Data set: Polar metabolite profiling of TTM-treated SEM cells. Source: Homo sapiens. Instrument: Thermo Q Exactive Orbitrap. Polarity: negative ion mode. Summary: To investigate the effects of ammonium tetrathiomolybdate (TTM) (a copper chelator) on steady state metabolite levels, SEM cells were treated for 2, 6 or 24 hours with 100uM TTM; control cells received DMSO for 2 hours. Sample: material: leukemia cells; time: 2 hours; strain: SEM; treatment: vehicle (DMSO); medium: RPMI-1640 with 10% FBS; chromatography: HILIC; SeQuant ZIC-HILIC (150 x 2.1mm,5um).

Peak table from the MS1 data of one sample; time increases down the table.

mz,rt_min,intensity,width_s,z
251.077,8.92,4.2e5,21,-
96.009,8.92,3.9e5,15,-
136.891,8.92,3.5e5,14,-
332.075,8.94,2.3e6,66,-
346.055,8.94,1.5e6,15,-
368.088,8.94,5.4e5,32,-
587.109,8.94,3.0e5,14,-
142.051,8.94,2.3e5,6,-
165.034,8.96,2.5e6,9,-
828.151,8.96,2.7e5,8,-
82.030,8.96,2.6e5,21,-
421.098,8.96,2.5e5,12,-
261.025,8.96,2.4e5,8,-
540.052,8.97,1.5e6,13,-
383.083,8.97,5.7e5,14,-
224.056,8.97,4.0e5,33,-
496.033,8.97,3.8e5,10,-
125.006,8.97,3.3e5,16,-
246.033,8.97,2.7e5,15,-
662.102,8.99,2.9e6,13,1
312.036,8.99,5.5e5,17,-
163.113,8.99,3.1e5,38,-
383.094,8.99,2.7e5,5,-
363.093,9.01,9.0e5,29,-
354.104,9.01,4.0e5,22,-
185.082,9.01,2.6e5,32,-
260.077,9.01,2.4e5,6,-
466.088,9.03,2.0e6,14,-
391.079,9.03,1.1e6,12,1
283.066,9.03,7.4e5,24,-
342.062,9.03,7.3e5,15,-
236.019,9.03,5.9e5,17,-
390.083,9.03,3.7e5,13,-
146.059,9.03,3.4e5,9,-
541.055,9.03,3.4e5,9,-
324.093,9.03,2.9e5,18,-
284.041,9.03,2.6e5,24,-
371.062,9.03,2.3e5,6,-
509.094,9.03,2.3e5,16,-
437.074,9.05,2.4e6,24,-
127.051,9.05,2.0e6,14,-
269.013,9.05,1.2e6,33,-
418.067,9.05,9.6e5,14,-
271.003,9.05,8.0e5,12,-
391.068,9.05,7.7e5,16,-
421.079,9.05,7.5e5,21,-
293.068,9.05,6.8e5,8,-
436.077,9.05,5.5e5,23,-
299.879,9.05,5.4e5,27,-
163.908,9.05,5.4e5,32,-
420.067,9.05,4.5e5,13,-
168.043,9.05,3.7e5,32,-
384.057,9.05,3.0e5,13,-
193.007,9.05,2.9e5,15,-
300.072,9.07,9.1e5,17,-
129.055,9.07,7.1e5,68,-
123.008,9.07,6.2e5,77,-
155.046,9.07,3.0e5,20,-
456.086,9.09,1.3e6,16,-
173.045,9.09,1.3e6,28,-
101.061,9.09,5.4e5,86,-
435.058,9.09,5.2e5,23,-
135.035,9.09,4.6e5,24,-
401.093,9.09,4.1e5,17,-
247.093,9.09,3.4e5,23,-
364.043,9.09,3.2e5,12,-
322.980,9.09,2.9e5,27,-
178.992,9.09,2.8e5,31,-
121.029,9.11,2.4e6,129,-
419.063,9.11,2.3e6,16,-
325.058,9.11,2.0e6,22,-
523.110,9.11,5.9e5,27,-
240.014,9.11,4.1e5,13,-
438.078,9.11,3.5e5,16,-
408.083,9.11,3.5e5,16,-
263.088,9.11,3.1e5,33,-
352.068,9.11,3.0e5,16,-
151.040,9.11,2.9e5,48,-
493.099,9.11,2.7e5,12,-
478.067,9.11,2.5e5,13,-
191.056,9.11,2.4e5,16,-
290.087,9.11,2.3e5,17,-
185.028,9.11,2.3e5,6,-
257.981,9.13,3.5e6,5,-
249.042,9.13,3.1e6,5,-
306.051,9.13,2.6e6,30,-
165.019,9.13,1.9e6,27,-
266.087,9.13,1.6e6,55,-
409.079,9.13,9.3e5,14,-
350.975,9.13,8.1e5,8,-
95.980,9.13,7.3e5,162,-
465.069,9.13,7.2e5,15,-
138.986,9.13,6.3e5,9,-
236.049,9.13,5.6e5,40,-
279.059,9.13,5.0e5,13,-
110.991,9.13,3.7e5,16,-
361.058,9.13,2.4e5,8,-
277.037,9.15,2.2e6,32,1
397.025,9.15,6.5e5,16,-
349.058,9.15,5.1e5,13,-
